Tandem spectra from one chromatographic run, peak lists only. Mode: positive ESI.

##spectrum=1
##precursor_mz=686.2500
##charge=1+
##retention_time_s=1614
| m/z | RelativeIntensity |
| :-: | :-: |
| 341.0863 | 12 |
| 343.0927 | 8 |
| 355.0571 | 22 |
| 357.1319 | 14 |
| 429.1406 | 44 |
| 430.0997 | 39 |
| 431.1050 | 100 |
| 545.5394 | 12 |
| 668.6437 | 30 |
| 669.4973 | 18 |
$$$$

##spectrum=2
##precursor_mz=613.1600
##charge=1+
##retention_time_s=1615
| m/z | RelativeIntensity |
| :-: | :-: |
| 355.1755 | 34 |
| 356.0693 | 88 |
| 357.0891 | 87 |
| 358.0989 | 100 |
| 549.4325 | 15 |
| 550.5443 | 14 |
| 568.7111 | 13 |
| 594.6266 | 22 |
| 595.5930 | 51 |
| 596.4569 | 35 |
$$$$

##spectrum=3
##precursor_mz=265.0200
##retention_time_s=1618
| m/z | RelativeIntensity |
| :-: | :-: |
| 149.0943 | 7 |
| 151.0711 | 6 |
| 167.1020 | 4 |
| 177.1202 | 5 |
| 207.1455 | 7 |
| 219.1488 | 10 |
| 222.9456 | 5 |
| 229.1498 | 6 |
| 246.2262 | 11 |
| 247.1690 | 100 |
$$$$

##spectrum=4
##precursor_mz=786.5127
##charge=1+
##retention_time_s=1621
| m/z | RelativeIntensity |
| :-: | :-: |
| 183.9660 | 58 |
| 399.1132 | 33 |
| 473.0968 | 32 |
| 601.5176 | 76 |
| 614.6066 | 19 |
| 645.6250 | 24 |
| 727.4386 | 35 |
| 750.5857 | 19 |
| 768.6997 | 100 |
| 771.1501 | 23 |
$$$$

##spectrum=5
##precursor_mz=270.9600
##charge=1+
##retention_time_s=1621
| m/z | RelativeIntensity |
| :-: | :-: |
| 129.1343 | 6 |
| 132.1333 | 5 |
| 139.1594 | 6 |
| 153.9029 | 6 |
| 158.1532 | 100 |
| 159.1471 | 10 |
| 159.1572 | 8 |
| 176.9522 | 6 |
| 246.2251 | 5 |
| 253.1601 | 6 |
$$$$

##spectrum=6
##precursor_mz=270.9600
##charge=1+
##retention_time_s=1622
| m/z | RelativeIntensity |
| :-: | :-: |
| 113.1219 | 14 |
| 137.1324 | 17 |
| 159.1110 | 64 |
| 197.0548 | 18 |
| 210.9601 | 26 |
| 225.1434 | 24 |
| 229.2879 | 29 |
| 235.2016 | 23 |
| 243.1979 | 18 |
| 253.1236 | 100 |
$$$$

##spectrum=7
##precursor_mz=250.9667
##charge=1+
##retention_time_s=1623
| m/z | RelativeIntensity |
| :-: | :-: |
| 117.1460 | 11 |
| 123.0830 | 7 |
| 175.0512 | 25 |
| 179.1103 | 6 |
| 191.1728 | 9 |
| 193.1634 | 12 |
| 205.0387 | 6 |
| 209.1010 | 11 |
| 215.1320 | 17 |
| 233.1076 | 100 |
$$$$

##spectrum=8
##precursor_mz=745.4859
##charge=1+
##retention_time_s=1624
| m/z | RelativeIntensity |
| :-: | :-: |
| 203.1860 | 5 |
| 219.0999 | 100 |
| 647.5978 | 5 |
| 672.4965 | 10 |
| 686.4902 | 8 |
| 727.4205 | 21 |
| 728.4275 | 40 |
| 745.4935 | 12 |
$$$$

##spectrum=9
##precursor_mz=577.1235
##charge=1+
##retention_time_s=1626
| m/z | RelativeIntensity |
| :-: | :-: |
| 220.9895 | 15 |
| 265.1948 | 19 |
| 355.1454 | 21 |
| 501.3756 | 14 |
| 503.3757 | 15 |
| 517.2822 | 36 |
| 540.6586 | 12 |
| 558.4623 | 29 |
| 559.4635 | 100 |
| 560.3479 | 24 |
$$$$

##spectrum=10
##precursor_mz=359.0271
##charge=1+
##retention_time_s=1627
| m/z | RelativeIntensity |
| :-: | :-: |
| 270.0807 | 6 |
| 271.1171 | 6 |
| 296.2719 | 11 |
| 298.2676 | 8 |
| 299.2299 | 6 |
| 314.2646 | 28 |
| 317.1956 | 16 |
| 340.3426 | 11 |
| 341.2788 | 100 |
| 342.2664 | 24 |
$$$$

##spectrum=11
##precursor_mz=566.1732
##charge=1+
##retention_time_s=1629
| m/z | RelativeIntensity |
| :-: | :-: |
| 223.0347 | 18 |
| 281.0499 | 43 |
| 296.9988 | 21 |
| 298.9174 | 23 |
| 461.1462 | 15 |
| 503.1719 | 28 |
| 506.3911 | 9 |
| 521.0042 | 100 |
| 548.3930 | 46 |
| 549.4711 | 13 |
$$$$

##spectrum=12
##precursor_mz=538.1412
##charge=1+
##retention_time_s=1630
| m/z | RelativeIntensity |
| :-: | :-: |
| 280.9934 | 10 |
| 282.0840 | 6 |
| 283.0179 | 12 |
| 493.4390 | 7 |
| 505.1357 | 39 |
| 519.6634 | 5 |
| 521.0270 | 100 |
$$$$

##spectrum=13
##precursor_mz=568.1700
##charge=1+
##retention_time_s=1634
| m/z | RelativeIntensity |
| :-: | :-: |
| 298.9967 | 18 |
| 463.2004 | 62 |
| 481.1463 | 52 |
| 487.4973 | 22 |
| 505.4140 | 61 |
| 510.4430 | 18 |
| 522.5991 | 36 |
| 523.2852 | 100 |
| 550.4894 | 56 |
| 551.4266 | 29 |
$$$$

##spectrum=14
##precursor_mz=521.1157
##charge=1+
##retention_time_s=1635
| m/z | RelativeIntensity |
| :-: | :-: |
| 223.0184 | 24 |
| 281.0483 | 51 |
| 297.0817 | 23 |
| 299.1020 | 19 |
| 374.1675 | 16 |
| 461.2833 | 26 |
| 475.3087 | 33 |
| 476.3304 | 17 |
| 502.5349 | 58 |
| 503.3897 | 100 |
$$$$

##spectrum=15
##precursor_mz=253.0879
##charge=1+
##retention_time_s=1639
| m/z | RelativeIntensity |
| :-: | :-: |
| 123.0412 | 9 |
| 169.0306 | 6 |
| 192.9481 | 15 |
| 194.9974 | 47 |
| 197.1874 | 14 |
| 207.2235 | 12 |
| 210.9958 | 68 |
| 217.2661 | 18 |
| 235.1136 | 100 |
| 236.0116 | 14 |
$$$$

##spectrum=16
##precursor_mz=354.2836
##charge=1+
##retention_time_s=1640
| m/z | RelativeIntensity |
| :-: | :-: |
| 103.0522 | 100 |
| 175.0404 | 78 |
| 267.0043 | 9 |
| 336.3695 | 10 |
| 337.2204 | 37 |
$$$$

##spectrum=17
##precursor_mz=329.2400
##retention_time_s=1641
| m/z | RelativeIntensity |
| :-: | :-: |
| 137.0095 | 6 |
| 174.9241 | 13 |
| 176.8815 | 8 |
| 250.9215 | 45 |
| 252.9340 | 100 |
| 255.0679 | 8 |
| 268.1717 | 19 |
| 269.0691 | 12 |
| 284.1899 | 13 |
| 311.1617 | 36 |
$$$$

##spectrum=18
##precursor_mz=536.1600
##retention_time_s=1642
| m/z | RelativeIntensity |
| :-: | :-: |
| 149.0441 | 57 |
| 167.0544 | 13 |
| 221.0831 | 13 |
| 223.0622 | 10 |
| 281.0498 | 73 |
| 299.0604 | 100 |
| 341.0162 | 10 |
| 344.9747 | 29 |
| 359.0267 | 15 |
| 415.0345 | 33 |
$$$$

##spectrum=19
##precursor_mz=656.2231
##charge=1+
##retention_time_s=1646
| m/z | RelativeIntensity |
| :-: | :-: |
| 207.0141 | 9 |
| 223.0099 | 27 |
| 297.0902 | 5 |
| 355.0757 | 45 |
| 371.0765 | 100 |
| 371.7447 | 5 |
| 429.1363 | 4 |
| 445.1119 | 47 |
| 593.1216 | 25 |
$$$$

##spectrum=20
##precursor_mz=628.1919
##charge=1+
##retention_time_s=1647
| m/z | RelativeIntensity |
| :-: | :-: |
| 223.0027 | 32 |
| 341.2989 | 84 |
| 371.1087 | 100 |
| 433.0489 | 19 |
| 445.0958 | 32 |
| 565.5069 | 22 |
| 593.0599 | 37 |
| 609.5875 | 26 |
| 610.5464 | 59 |
| 611.5122 | 24 |
$$$$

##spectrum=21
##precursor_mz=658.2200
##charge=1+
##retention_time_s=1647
| m/z | RelativeIntensity |
| :-: | :-: |
| 223.0095 | 23 |
| 225.0508 | 11 |
| 355.0245 | 31 |
| 357.0367 | 36 |
| 371.0432 | 45 |
| 372.0858 | 41 |
| 373.0439 | 100 |
| 446.2332 | 18 |
| 447.1085 | 47 |
| 595.1622 | 39 |
$$$$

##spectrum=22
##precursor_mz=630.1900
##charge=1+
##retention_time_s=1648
| m/z | RelativeIntensity |
| :-: | :-: |
| 371.0484 | 33 |
| 373.1815 | 49 |
| 420.4142 | 39 |
| 549.2564 | 32 |
| 571.9570 | 26 |
| 585.5027 | 37 |
| 595.2546 | 66 |
| 611.4858 | 52 |
| 612.5246 | 100 |
| 613.4202 | 56 |
$$$$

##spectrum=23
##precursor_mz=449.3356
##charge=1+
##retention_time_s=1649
| m/z | RelativeIntensity |
| :-: | :-: |
| 291.2288 | 9 |
| 386.2542 | 9 |
| 389.3413 | 24 |
| 391.3032 | 11 |
| 393.1901 | 19 |
| 404.2453 | 32 |
| 413.3799 | 8 |
| 431.2816 | 100 |
| 432.2183 | 18 |
| 433.1646 | 18 |
$$$$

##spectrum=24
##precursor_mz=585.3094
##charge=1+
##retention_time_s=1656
| m/z | RelativeIntensity |
| :-: | :-: |
| 194.9874 | 100 |
| 374.0956 | 20 |
| 504.3956 | 20 |
| 522.4538 | 45 |
| 525.1027 | 22 |
| 527.2048 | 30 |
| 540.3718 | 28 |
| 566.7822 | 21 |
| 567.4634 | 71 |
| 568.4915 | 26 |
$$$$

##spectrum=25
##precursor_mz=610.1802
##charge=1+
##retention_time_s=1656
| m/z | RelativeIntensity |
| :-: | :-: |
| 149.0442 | 15 |
| 221.0834 | 26 |
| 239.0937 | 11 |
| 281.0498 | 14 |
| 285.0084 | 28 |
| 299.0607 | 20 |
| 355.0684 | 100 |
| 400.9830 | 11 |
| 415.0354 | 8 |
| 418.9935 | 6 |
$$$$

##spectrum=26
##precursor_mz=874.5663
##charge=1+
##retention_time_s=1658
| m/z | RelativeIntensity |
| :-: | :-: |
| 575.5794 | 18 |
| 689.6667 | 100 |
| 773.6031 | 17 |
| 787.6140 | 30 |
| 789.5975 | 16 |
| 811.6444 | 20 |
| 815.5891 | 19 |
| 816.6152 | 27 |
| 829.6562 | 21 |
| 856.6923 | 97 |
$$$$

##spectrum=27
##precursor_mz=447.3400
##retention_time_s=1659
| m/z | RelativeIntensity |
| :-: | :-: |
| 141.0516 | 79 |
| 149.0226 | 12 |
| 288.2401 | 10 |
| 289.1233 | 99 |
| 307.1399 | 46 |
| 387.3905 | 10 |
| 389.3664 | 10 |
| 429.3279 | 32 |
| 430.3857 | 10 |
| 431.0611 | 100 |
$$$$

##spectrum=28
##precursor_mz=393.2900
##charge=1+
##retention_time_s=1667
| m/z | RelativeIntensity |
| :-: | :-: |
| 113.1009 | 29 |
| 114.0966 | 22 |
| 148.9690 | 80 |
| 149.9627 | 81 |
| 151.0197 | 46 |
| 166.9724 | 20 |
| 167.9845 | 23 |
| 280.1692 | 66 |
| 281.1457 | 100 |
| 375.2893 | 28 |
$$$$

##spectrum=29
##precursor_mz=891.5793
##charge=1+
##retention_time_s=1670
| m/z | RelativeIntensity |
| :-: | :-: |
| 219.0919 | 35 |
| 506.3342 | 25 |
| 552.4602 | 25 |
| 592.3244 | 24 |
| 742.5413 | 27 |
| 770.7186 | 30 |
| 804.5886 | 49 |
| 843.6818 | 22 |
| 861.6151 | 100 |
| 873.5482 | 86 |
$$$$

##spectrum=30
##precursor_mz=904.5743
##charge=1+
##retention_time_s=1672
| m/z | RelativeIntensity |
| :-: | :-: |
| 719.6678 | 27 |
| 817.5770 | 66 |
| 819.5979 | 28 |
| 845.6680 | 30 |
| 846.6888 | 28 |
| 856.5890 | 30 |
| 869.7175 | 42 |
| 872.6343 | 39 |
| 886.6876 | 75 |
| 887.8193 | 100 |
$$$$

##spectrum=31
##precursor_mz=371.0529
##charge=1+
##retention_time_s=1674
| m/z | RelativeIntensity |
| :-: | :-: |
| 128.9413 | 21 |
| 147.0027 | 14 |
| 194.9446 | 17 |
| 241.1215 | 20 |
| 259.1136 | 73 |
| 311.1197 | 13 |
| 325.2821 | 5 |
| 328.9644 | 100 |
| 353.1457 | 26 |
| 355.0681 | 97 |
$$$$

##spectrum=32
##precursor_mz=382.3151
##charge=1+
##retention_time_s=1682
| m/z | RelativeIntensity |
| :-: | :-: |
| 103.0634 | 100 |
| 175.1310 | 58 |
| 176.1416 | 6 |
| 322.2858 | 10 |
| 323.2808 | 21 |
| 325.3495 | 6 |
| 337.3245 | 26 |
| 347.3714 | 9 |
| 364.3256 | 51 |
| 365.3587 | 13 |
$$$$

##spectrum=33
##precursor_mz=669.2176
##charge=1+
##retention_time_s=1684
| m/z | RelativeIntensity |
| :-: | :-: |
| 571.4474 | 100 |
| 606.5425 | 26 |
| 609.3152 | 25 |
| 610.4776 | 15 |
| 611.5479 | 28 |
| 613.3397 | 72 |
| 624.5082 | 31 |
| 634.4980 | 22 |
| 650.8233 | 40 |
| 651.5798 | 55 |
$$$$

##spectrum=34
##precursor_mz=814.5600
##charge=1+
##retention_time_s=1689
| m/z | RelativeIntensity |
| :-: | :-: |
| 184.0099 | 7 |
| 629.5762 | 100 |
| 673.5494 | 5 |
| 674.5620 | 8 |
| 714.5055 | 13 |
| 756.6068 | 4 |
| 796.5955 | 25 |
$$$$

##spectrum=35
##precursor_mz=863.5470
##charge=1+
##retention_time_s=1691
| m/z | RelativeIntensity |
| :-: | :-: |
| 208.0243 | 30 |
| 599.5108 | 24 |
| 650.3975 | 25 |
| 677.6963 | 28 |
| 678.6431 | 30 |
| 762.5940 | 51 |
| 776.6276 | 36 |
| 804.6530 | 36 |
| 827.6802 | 20 |
| 845.5935 | 100 |
$$$$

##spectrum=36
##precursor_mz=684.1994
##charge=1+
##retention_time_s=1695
| m/z | RelativeIntensity |
| :-: | :-: |
| 149.0441 | 36 |
| 221.0832 | 39 |
| 225.0418 | 30 |
| 239.0936 | 22 |
| 285.0079 | 23 |
| 299.0602 | 19 |
| 341.0161 | 68 |
| 355.0680 | 64 |
| 359.0269 | 100 |
| 429.0869 | 36 |
$$$$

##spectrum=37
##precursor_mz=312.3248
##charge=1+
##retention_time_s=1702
| m/z | RelativeIntensity |
| :-: | :-: |
| 123.1029 | 12 |
| 183.0472 | 20 |
| 252.1883 | 10 |
| 253.3068 | 9 |
| 254.2974 | 8 |
| 256.2905 | 14 |
| 276.2967 | 36 |
| 284.2301 | 30 |
| 294.2522 | 100 |
| 295.1746 | 39 |
$$$$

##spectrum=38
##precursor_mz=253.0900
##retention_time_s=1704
| m/z | RelativeIntensity |
| :-: | :-: |
| 151.1812 | 7 |
| 177.1539 | 8 |
| 193.1501 | 12 |
| 195.0457 | 36 |
| 197.0826 | 11 |
| 207.2001 | 9 |
| 211.0041 | 53 |
| 217.2286 | 21 |
| 235.1311 | 100 |
| 236.1688 | 7 |
$$$$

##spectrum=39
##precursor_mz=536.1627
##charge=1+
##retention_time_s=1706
| m/z | RelativeIntensity |
| :-: | :-: |
| 149.0441 | 57 |
| 167.0545 | 12 |
| 221.0832 | 13 |
| 223.0624 | 10 |
| 281.0498 | 76 |
| 299.0604 | 100 |
| 341.0167 | 11 |
| 344.9746 | 27 |
| 359.0270 | 15 |
| 415.0347 | 36 |
$$$$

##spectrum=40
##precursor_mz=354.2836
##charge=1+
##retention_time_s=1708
| m/z | RelativeIntensity |
| :-: | :-: |
| 103.0437 | 100 |
| 175.0763 | 67 |
| 266.9648 | 4 |
| 336.3746 | 10 |
| 337.2165 | 33 |
$$$$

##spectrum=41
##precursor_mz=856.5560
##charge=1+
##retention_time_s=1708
| m/z | RelativeIntensity |
| :-: | :-: |
| 124.9992 | 7 |
| 184.0722 | 100 |
| 305.9803 | 5 |
| 465.2336 | 15 |
| 485.1976 | 16 |
| 769.4700 | 27 |
$$$$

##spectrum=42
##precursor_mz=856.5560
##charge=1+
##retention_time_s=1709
| m/z | RelativeIntensity |
| :-: | :-: |
| 184.0457 | 8 |
| 305.9612 | 6 |
| 599.6606 | 4 |
| 671.5693 | 27 |
| 769.5059 | 100 |
| 770.6923 | 11 |
| 796.5531 | 7 |
| 820.5563 | 13 |
| 838.5946 | 48 |
| 839.5509 | 8 |
$$$$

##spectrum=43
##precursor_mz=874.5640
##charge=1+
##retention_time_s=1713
| m/z | RelativeIntensity |
| :-: | :-: |
| 601.6350 | 14 |
| 689.7891 | 100 |
| 733.7146 | 10 |
| 787.5405 | 21 |
| 814.6802 | 9 |
| 815.7596 | 11 |
| 816.4622 | 8 |
| 824.5831 | 10 |
| 838.5046 | 8 |
| 856.6260 | 42 |
$$$$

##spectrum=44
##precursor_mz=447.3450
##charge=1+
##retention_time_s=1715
| m/z | RelativeIntensity |
| :-: | :-: |
| 85.0716 | 18 |
| 99.0755 | 16 |
| 141.0562 | 80 |
| 149.0038 | 8 |
| 289.0868 | 100 |
| 307.2352 | 38 |
| 391.1219 | 11 |
| 402.3270 | 9 |
| 429.4658 | 21 |
| 431.0493 | 68 |
$$$$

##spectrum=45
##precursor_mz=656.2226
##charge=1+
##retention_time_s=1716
| m/z | RelativeIntensity |
| :-: | :-: |
| 207.0608 | 12 |
| 222.9929 | 25 |
| 355.0508 | 46 |
| 371.0938 | 100 |
| 445.1577 | 37 |
| 575.5265 | 6 |
| 593.0993 | 62 |
| 611.4777 | 7 |
| 638.3210 | 13 |
| 639.4090 | 13 |
$$$$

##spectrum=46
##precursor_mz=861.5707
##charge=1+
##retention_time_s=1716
| m/z | RelativeIntensity |
| :-: | :-: |
| 107.0488 | 31 |
| 163.1110 | 71 |
| 184.0722 | 22 |
| 207.9971 | 15 |
| 213.0906 | 8 |
| 219.1733 | 100 |
| 380.1832 | 9 |
| 486.2217 | 26 |
| 498.2218 | 20 |
| 592.2638 | 19 |
$$$$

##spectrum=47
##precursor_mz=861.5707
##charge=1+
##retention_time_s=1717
| m/z | RelativeIntensity |
| :-: | :-: |
| 219.1757 | 8 |
| 498.2639 | 9 |
| 524.3080 | 5 |
| 592.2987 | 100 |
| 598.3566 | 17 |
| 648.2263 | 11 |
| 676.6749 | 10 |
| 760.4673 | 11 |
| 787.6073 | 8 |
| 843.7222 | 12 |
$$$$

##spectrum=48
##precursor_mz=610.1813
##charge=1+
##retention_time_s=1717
| m/z | RelativeIntensity |
| :-: | :-: |
| 149.0442 | 47 |
| 221.0832 | 57 |
| 239.0936 | 22 |
| 281.0501 | 30 |
| 285.0084 | 100 |
| 299.0606 | 44 |
| 344.9747 | 17 |
| 355.0684 | 75 |
| 400.9832 | 23 |
| 418.9923 | 17 |
$$$$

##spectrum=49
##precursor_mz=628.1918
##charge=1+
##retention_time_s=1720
| m/z | RelativeIntensity |
| :-: | :-: |
| 269.2160 | 11 |
| 341.2607 | 100 |
| 342.3587 | 34 |
| 355.2764 | 26 |
| 371.0628 | 26 |
| 529.4542 | 15 |
| 564.6191 | 20 |
| 565.4318 | 10 |
| 610.4885 | 27 |
| 611.4336 | 42 |
$$$$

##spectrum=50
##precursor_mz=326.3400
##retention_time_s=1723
| m/z | RelativeIntensity |
| :-: | :-: |
| 175.0103 | 13 |
| 250.9511 | 100 |
| 263.2719 | 6 |
| 267.1595 | 10 |
| 268.1033 | 7 |
| 281.2104 | 22 |
| 284.2731 | 12 |
| 298.3118 | 8 |
| 308.2030 | 49 |
| 309.1559 | 19 |
$$$$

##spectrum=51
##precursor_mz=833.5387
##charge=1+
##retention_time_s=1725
| m/z | RelativeIntensity |
| :-: | :-: |
| 107.0487 | 67 |
| 163.1110 | 100 |
| 184.0723 | 18 |
| 213.0897 | 15 |
| 219.1732 | 81 |
| 355.0675 | 8 |
| 380.1802 | 14 |
| 486.2206 | 27 |
| 498.2214 | 27 |
| 592.2620 | 13 |
$$$$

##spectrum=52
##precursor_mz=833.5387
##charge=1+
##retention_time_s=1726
| m/z | RelativeIntensity |
| :-: | :-: |
| 355.0803 | 9 |
| 356.0153 | 8 |
| 592.2747 | 92 |
| 648.2511 | 100 |
| 703.6942 | 6 |
| 704.3683 | 31 |
| 746.5093 | 4 |
| 747.5175 | 12 |
| 815.4500 | 6 |
| 816.5208 | 6 |
$$$$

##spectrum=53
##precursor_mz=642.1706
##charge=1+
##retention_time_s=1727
| m/z | RelativeIntensity |
| :-: | :-: |
| 431.1493 | 4 |
| 505.1711 | 9 |
| 563.0408 | 8 |
| 579.0612 | 100 |
| 596.4423 | 6 |
| 597.1602 | 17 |
| 623.7565 | 7 |
| 624.4961 | 12 |
| 625.5432 | 6 |
$$$$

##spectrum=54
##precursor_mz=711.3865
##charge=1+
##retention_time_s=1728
| m/z | RelativeIntensity |
| :-: | :-: |
| 591.6606 | 14 |
| 613.5076 | 70 |
| 624.4692 | 10 |
| 648.4960 | 9 |
| 651.5055 | 13 |
| 653.4270 | 100 |
| 655.4860 | 10 |
| 666.5964 | 13 |
| 675.2217 | 8 |
| 693.4135 | 43 |
$$$$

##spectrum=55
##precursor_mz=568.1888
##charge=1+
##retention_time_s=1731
| m/z | RelativeIntensity |
| :-: | :-: |
| 371.1581 | 37 |
| 463.2975 | 17 |
| 481.2109 | 14 |
| 505.4671 | 17 |
| 508.1435 | 6 |
| 519.0790 | 100 |
| 523.2939 | 34 |
| 550.2526 | 16 |
| 551.5132 | 16 |
$$$$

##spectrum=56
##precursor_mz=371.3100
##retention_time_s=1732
| m/z | RelativeIntensity |
| :-: | :-: |
| 111.0437 | 4 |
| 116.9676 | 15 |
| 129.0542 | 4 |
| 195.0350 | 100 |
| 268.9487 | 8 |
| 285.0085 | 4 |
| 310.9957 | 11 |
| 329.0060 | 11 |
| 353.0423 | 4 |
$$$$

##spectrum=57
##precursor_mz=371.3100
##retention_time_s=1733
| m/z | RelativeIntensity |
| :-: | :-: |
| 111.0856 | 5 |
| 128.9892 | 33 |
| 146.9866 | 24 |
| 194.9781 | 10 |
| 241.1127 | 32 |
| 259.1356 | 100 |
| 311.0772 | 7 |
| 328.9924 | 38 |
| 353.1790 | 13 |
| 355.0835 | 71 |
$$$$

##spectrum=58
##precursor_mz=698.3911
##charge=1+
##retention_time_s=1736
| m/z | RelativeIntensity |
| :-: | :-: |
| 295.1675 | 21 |
| 551.7916 | 25 |
| 557.4647 | 39 |
| 600.6434 | 100 |
| 603.6734 | 17 |
| 635.4658 | 27 |
| 638.5410 | 21 |
| 653.5363 | 55 |
| 680.4789 | 96 |
| 681.3453 | 26 |
$$$$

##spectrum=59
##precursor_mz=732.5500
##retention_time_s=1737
| m/z | RelativeIntensity |
| :-: | :-: |
| 184.0268 | 100 |
| 547.5611 | 4 |
| 714.7765 | 12 |
| 715.5228 | 13 |
$$$$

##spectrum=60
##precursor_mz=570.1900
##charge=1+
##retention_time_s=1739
| m/z | RelativeIntensity |
| :-: | :-: |
| 371.1030 | 5 |
| 372.1714 | 6 |
| 373.1907 | 28 |
| 507.4260 | 8 |
| 521.1448 | 100 |
| 552.1581 | 12 |
| 553.4366 | 13 |
$$$$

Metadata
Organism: Mus musculus
Acquired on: LTQ Orbitrap Velos
Preparation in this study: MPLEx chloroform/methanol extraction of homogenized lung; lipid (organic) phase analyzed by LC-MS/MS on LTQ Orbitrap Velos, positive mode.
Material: lung
Time: 1 days
Method: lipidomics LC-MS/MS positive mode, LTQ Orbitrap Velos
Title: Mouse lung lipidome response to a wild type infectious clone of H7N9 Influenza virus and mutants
